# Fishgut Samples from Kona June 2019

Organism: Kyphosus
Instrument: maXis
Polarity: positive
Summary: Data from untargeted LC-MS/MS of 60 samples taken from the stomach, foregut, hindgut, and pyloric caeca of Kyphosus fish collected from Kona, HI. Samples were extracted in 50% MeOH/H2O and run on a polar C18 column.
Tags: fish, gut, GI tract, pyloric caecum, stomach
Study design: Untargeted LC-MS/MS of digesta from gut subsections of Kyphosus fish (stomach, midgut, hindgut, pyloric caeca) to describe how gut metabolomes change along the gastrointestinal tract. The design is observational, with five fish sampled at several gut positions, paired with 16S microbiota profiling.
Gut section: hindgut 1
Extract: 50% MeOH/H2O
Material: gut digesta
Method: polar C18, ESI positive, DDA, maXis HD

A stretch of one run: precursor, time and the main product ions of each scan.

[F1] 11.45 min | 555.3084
142.9385/100
146.1035/6
158.9628/11
216.9185/9
226.9507/21
237.1122/7
552.6290/6

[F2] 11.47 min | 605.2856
142.9391/30
164.9206/100
287.1965/14
541.4171/6

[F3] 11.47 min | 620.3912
142.9387/45
144.9331/2
160.9506/3
164.9203/11
226.9495/2
382.2011/32
383.1992/2
408.1843/2
455.9870/2
477.9869/3
537.2946/3
540.0039/7
559.0264/2
620.3923/100

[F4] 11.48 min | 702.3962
158.9650/8
164.9200/7
226.9501/24
396.2187/6
444.1752/5
632.3891/4
634.4097/100
635.4117/50
636.4114/10
637.4099/4
699.6084/3
700.6269/4
702.3942/4

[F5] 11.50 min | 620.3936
142.9385/36
144.9373/2
160.9488/2
164.9195/6
216.9233/1
382.2029/17
383.2041/7
393.9769/2
396.2199/2
408.1823/3
409.1800/2
413.9748/1
475.9931/2
477.9900/2
537.2996/2
540.0062/5
620.3942/100

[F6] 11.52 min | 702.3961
158.9632/3
164.9208/3
226.9527/14
396.2174/6
632.4040/4
634.4084/100
635.4113/46
636.4114/10

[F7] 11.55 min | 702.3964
142.9385/3
158.9632/6
164.9209/6
226.9503/10
362.9244/3
396.2174/6
634.4095/100
635.4136/40
636.4088/11
699.6306/3

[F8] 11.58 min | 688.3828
142.9425/4
158.9657/4
164.9201/11
226.9518/7
382.2034/7
563.4628/5
564.4692/4
565.4143/4
620.3932/100
621.3946/35
622.3925/13
623.3882/4
634.4088/16
685.4387/38
686.4374/24
686.5330/5

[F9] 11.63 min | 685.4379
226.9544/1
382.1991/1
620.3944/7
621.3972/1
622.3994/1
685.4379/100

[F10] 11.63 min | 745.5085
83.0605/100
142.9399/5
164.9221/36
166.9176/7
232.9079/14
233.9132/5
541.4167/6
620.3967/8
685.4365/9
743.5668/4

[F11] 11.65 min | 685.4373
620.3956/1
685.4376/100

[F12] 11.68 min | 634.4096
90.9788/2
142.9382/1
158.9661/3
164.9226/4
226.9514/9
396.2158/26
397.2174/4
398.2159/1
422.1995/2
563.4698/3
564.4702/2
631.5528/1
632.3934/1
634.4088/100

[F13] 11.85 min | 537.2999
142.9386/100
237.1077/3
277.1467/3
282.2779/3
476.2482/4
535.2741/18

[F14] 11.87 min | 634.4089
90.9767/1
142.9382/1
158.9644/5
164.9207/3
226.9519/13
362.9273/1
379.1862/1
382.1993/2
396.2168/28
397.2191/6
398.2141/2
410.2364/1
422.1972/1
632.3956/1
634.4092/100

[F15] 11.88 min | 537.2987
123.0423/5
142.9382/100
143.9369/4
144.9392/7
200.9530/4
235.1290/3
237.1076/4
535.2728/18

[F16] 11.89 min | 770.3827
158.9635/13
164.9201/8
184.0727/12
226.9507/38
294.9395/4
362.9293/6
396.2155/3
634.4079/100
635.4122/35
636.4169/10
637.4075/4
702.3922/11
703.3989/6

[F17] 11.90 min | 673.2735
142.9384/19
164.9205/100
166.9172/5
232.9085/39
604.3956/3
634.4128/7
635.4116/3
670.3289/4
671.5958/10

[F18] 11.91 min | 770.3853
158.9637/6
164.9237/3
184.0742/8
226.9512/30
362.9307/5
430.9224/3
634.4089/100
635.4099/32
636.4080/9
702.3956/6

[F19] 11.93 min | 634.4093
90.9755/1
158.9656/4
164.9220/1
221.0831/1
226.9524/12
294.9358/1
330.2373/1
362.9345/1
382.2048/1
396.2170/20
397.2221/5
398.2168/2
410.2263/1
422.1928/2
631.4728/1
634.4107/100

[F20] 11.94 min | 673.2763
90.9767/3
142.9394/20
164.9209/100
210.9271/3
232.9096/46
234.9028/3
295.1452/3
396.2203/5
537.3051/4
538.3020/3
634.4043/9
671.5991/6

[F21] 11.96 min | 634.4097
90.9770/3
158.9644/6
164.9220/2
226.9530/16
277.1385/1
362.9229/1
382.2043/1
396.2169/23
397.2238/3
398.2124/2
410.2271/1
422.1932/1
423.1968/1
634.4084/100

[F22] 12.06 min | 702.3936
158.9646/10
226.9512/31
362.9282/6
396.2186/6
634.4078/100
635.4128/34
636.4111/10

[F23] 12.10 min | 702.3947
90.9759/3
158.9638/12
226.9513/32
362.9277/3
396.2151/5
634.4081/100
635.4109/35
636.4082/7
637.4093/4

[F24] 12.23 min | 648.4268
142.9394/6
158.9652/4
164.9210/14
226.9539/4
232.9078/3
396.2159/6
408.2222/4
410.2307/24
411.2380/4
412.2204/2
436.2049/2
645.5870/2
646.4085/15
648.4235/100

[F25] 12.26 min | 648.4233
90.9763/1
142.9384/2
158.9632/2
164.9205/8
216.9233/1
226.9510/3
232.9054/1
330.2427/1
354.2388/1
382.2014/1
396.2148/3
397.2159/1
408.2137/3
410.2328/19
411.2358/4
436.2107/1
646.4081/9
648.4252/100

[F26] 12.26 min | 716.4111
158.9636/4
164.9218/7
184.0728/5
216.9273/4
226.9522/6
410.2375/4
646.4066/6
647.4287/4
648.4259/100
649.4249/35
650.4278/12
651.4182/4

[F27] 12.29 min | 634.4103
90.9768/1
158.9641/6
226.9520/14
362.9271/1
382.1999/1
396.2161/20
397.2201/4
398.2192/1
410.2313/1
422.1992/2
632.3934/1
634.4100/100

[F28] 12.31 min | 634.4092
90.9778/2
158.9648/5
226.9514/13
294.9363/1
362.9248/1
382.1969/2
396.2164/20
397.2189/4
398.2185/1
410.2307/1
422.1988/2
634.4092/100

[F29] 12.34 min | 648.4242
142.9396/1
164.9202/2
226.9509/1
396.2160/4
397.2192/1
408.2146/1
410.2316/19
411.2348/4
412.2273/1
436.2130/2
646.4073/2
648.4238/100

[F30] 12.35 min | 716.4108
226.9522/3
410.2281/5
648.4244/100
649.4266/40
650.4233/14
651.4276/3

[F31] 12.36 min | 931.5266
158.9642/5
226.9509/21
283.0194/10
286.9899/100
287.9953/6
305.0001/11
362.9261/4
430.9124/5
472.9001/4
931.5284/89

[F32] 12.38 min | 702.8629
90.9781/7
158.9640/32
184.0745/16
226.9513/100
227.9568/3
294.9359/4
362.9260/10
430.9158/4
634.4106/17
635.4068/5
636.4165/4
660.3749/4
